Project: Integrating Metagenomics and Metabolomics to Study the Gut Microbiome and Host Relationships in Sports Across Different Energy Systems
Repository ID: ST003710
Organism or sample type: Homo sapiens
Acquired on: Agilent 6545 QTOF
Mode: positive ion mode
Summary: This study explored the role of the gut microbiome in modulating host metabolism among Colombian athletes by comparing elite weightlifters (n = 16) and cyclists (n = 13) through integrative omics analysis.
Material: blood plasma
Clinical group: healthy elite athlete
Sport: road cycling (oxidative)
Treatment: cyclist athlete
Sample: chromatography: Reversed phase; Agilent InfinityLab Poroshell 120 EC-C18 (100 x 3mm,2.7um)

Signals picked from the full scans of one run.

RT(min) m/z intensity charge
8.64 1014.268 2.4e3 2
8.64 1014.523 2.4e3 -
8.64 984.004 2.3e3 2
8.64 471.271 2.3e3 -
8.64 1092.987 2.2e3 1
8.64 1083.550 2.0e3 2
8.64 147.077 1.9e3 -
8.64 882.307 1.9e3 -
8.64 882.201 1.8e3 -
8.64 1080.428 1.7e3 2
8.64 1094.180 1.7e3 -
8.64 1021.648 1.6e3 -
8.64 944.472 1.6e3 -
8.64 977.827 1.6e3 -
8.64 968.048 1.5e3 -
8.64 594.256 1.5e3 -
8.64 963.720 1.4e3 -
8.64 980.767 1.4e3 2
8.64 1021.521 1.4e3 -
8.64 981.049 1.3e3 -
8.64 1053.544 1.3e3 -
8.64 1095.917 1.3e3 2
8.64 1084.304 1.3e3 -
8.66 980.225 8.0e3 -
8.66 965.161 6.6e3 2
8.66 869.148 6.5e3 -
8.66 869.249 6.5e3 -
8.66 965.550 6.3e3 -
8.66 980.333 5.7e3 -
8.66 868.947 5.3e3 2
8.66 81.938 5.1e3 -
8.66 1085.553 4.3e3 -
8.66 980.450 4.1e3 -
8.66 982.168 3.5e3 -
8.66 1050.285 3.0e3 -
8.66 971.374 3.0e3 3
8.66 868.844 2.8e3 2
8.66 882.452 2.8e3 -
8.66 1092.542 2.7e3 -
8.66 585.270 2.6e3 -
8.66 1092.419 2.6e3 -
8.66 980.556 2.5e3 -
8.66 1088.553 2.3e3 2
8.66 1050.031 2.3e3 2
8.66 1088.680 2.2e3 1
8.66 980.659 2.0e3 -
8.66 984.165 1.9e3 3
8.66 983.878 1.7e3 2
8.66 887.244 1.7e3 -
8.66 574.283 1.6e3 -
8.66 868.747 1.5e3 -
8.66 1090.795 1.5e3 -
8.66 1048.160 1.5e3 -
8.66 1084.184 1.5e3 -
8.66 977.941 1.4e3 -
8.66 967.278 1.4e3 -
8.66 1088.432 1.4e3 -
8.66 963.494 1.3e3 3
8.66 1091.052 1.3e3 2
8.67 1092.801 5.7e3 -
8.67 1000.623 4.6e3 -
8.67 965.885 4.1e3 -
8.67 965.993 4.1e3 -
8.67 1073.047 3.6e3 -
8.67 1088.926 3.4e3 2
8.67 968.271 2.9e3 -
8.67 1083.928 2.8e3 -
8.67 882.557 2.2e3 -
8.67 869.647 2.1e3 -
8.67 1049.909 1.8e3 2
8.67 983.943 1.8e3 -
8.67 1000.173 1.8e3 3
8.67 1050.664 1.5e3 -
8.67 1095.791 1.4e3 2
8.67 1000.956 1.4e3 -
8.67 1088.984 1.3e3 1
8.67 1053.831 1.2e3 -
8.67 643.790 1.2e3 -
8.69 1073.299 8.0e3 2
8.69 954.155 3.1e3 -
8.69 954.045 1.9e3 3
8.69 963.606 1.8e3 -
8.69 966.321 1.5e3 -
8.69 1088.306 1.4e3 2
8.69 972.257 1.4e3 -
8.69 1050.786 1.4e3 -
8.69 980.940 1.3e3 -
8.69 1048.036 1.3e3 -
8.71 1073.174 5.5e3 2
8.71 106.086 4.1e3 -
8.71 1086.860 3.4e3 -
8.71 1086.982 2.8e3 -
8.71 1073.598 2.2e3 3
8.71 994.172 2.1e3 -
8.71 965.050 1.9e3 -
8.71 994.061 1.8e3 3
8.71 1073.482 1.8e3 2
8.71 1073.973 1.7e3 3
8.71 968.605 1.6e3 -
8.71 1096.684 1.5e3 -
8.72 355.264 4.3e3 -
8.72 954.604 2.8e3 -
8.72 1087.111 2.1e3 -
8.74 1074.050 4.1e3 -
8.74 954.489 3.8e3 -
8.74 954.268 3.5e3 -
8.74 244.264 2.0e3 -
8.74 994.284 1.8e3 -
8.74 954.821 1.6e3 -
8.74 1096.806 1.6e3 -
8.74 972.284 1.3e3 -
8.76 236.238 3.7e3 -
8.76 158.154 1.3e3 -
8.77 386.291 2.3e3 -
8.77 1096.427 1.4e3 -
8.79 1087.621 3.6e3 -
8.79 1087.887 1.9e3 -
8.79 1090.311 1.7e3 -
8.79 952.715 1.5e3 -
8.81 1087.812 8.0e3 -
8.81 966.499 4.1e3 -
8.81 966.388 4.0e3 3
8.81 966.282 2.8e3 3
8.81 121.040 2.8e3 -
8.81 967.163 1.4e3 -
8.82 1071.678 7.1e3 -
8.82 1087.370 4.0e3 1
8.82 966.720 3.8e3 -
8.82 1087.246 3.7e3 2
8.82 1087.497 3.6e3 -
8.82 966.834 3.3e3 -
8.82 952.273 2.8e3 -
8.82 1070.802 2.7e3 -
8.82 93.034 2.6e3 -
8.82 952.383 2.5e3 -
8.82 1071.236 1.9e3 2
8.82 1090.061 1.6e3 -
8.82 1089.677 1.4e3 2
8.82 1094.547 1.4e3 -
8.84 1070.928 7.3e3 2
8.84 149.046 3.3e3 -
8.84 952.603 1.8e3 -
8.84 952.158 1.4e3 3
8.86 1071.806 4.6e3 -
8.86 456.332 3.7e3 -
8.86 207.174 2.7e3 -
8.86 440.278 2.5e3 -
8.86 109.101 2.1e3 -
8.86 165.164 1.8e3 -
8.86 1058.674 1.7e3 -
8.86 1093.797 1.6e3 2
8.86 1071.853 1.5e3 3
8.87 488.278 4.8e3 -
8.87 339.270 4.7e3 -
8.87 450.322 3.5e3 -
8.87 201.164 2.1e3 -
8.87 451.325 2.0e3 -
8.87 121.101 1.2e3 -
8.89 1058.548 2.2e3 -
8.91 1058.799 2.5e3 -
8.91 1058.428 1.7e3 2
8.92 270.280 3.4e3 -
8.94 235.005 3.5e3 -
8.94 332.297 2.9e3 -
8.94 1066.932 2.5e3 -
8.94 223.005 2.0e3 -
8.94 1082.812 1.8e3 2
8.94 952.280 1.4e3 -
8.94 1082.684 1.3e3 2
8.95 332.317 2.8e3 -
8.95 209.155 1.8e3 -
8.95 135.079 1.2e3 -
8.97 288.254 2.9e3 -
8.97 1067.055 2.5e3 -
8.97 1083.061 2.1e3 -
8.97 1066.805 1.9e3 2
8.97 93.034 1.6e3 -
8.99 288.322 3.3e3 -
9.00 272.259 2.0e3 -
9.00 1082.941 1.8e3 -
9.02 67.998 1.6e3 -
9.02 1067.438 1.5e3 -
9.04 214.253 4.5e3 -
9.04 595.350 2.2e3 -
9.05 412.305 2.4e3 1
9.05 965.485 1.7e3 -
9.07 209.060 8.0e3 1
9.07 89.940 2.5e3 -
9.07 77.039 2.0e3 -
9.10 593.331 1.6e3 -
9.12 339.269 2.8e3 -
9.12 472.303 2.8e3 -
9.12 504.239 1.6e3 -
9.14 616.177 3.9e3 1
9.14 258.279 1.5e3 -
9.15 356.280 5.8e3 -
9.15 118.943 1.5e3 -
9.17 106.086 5.3e3 -
9.17 286.274 4.1e3 -
9.17 332.296 2.7e3 -
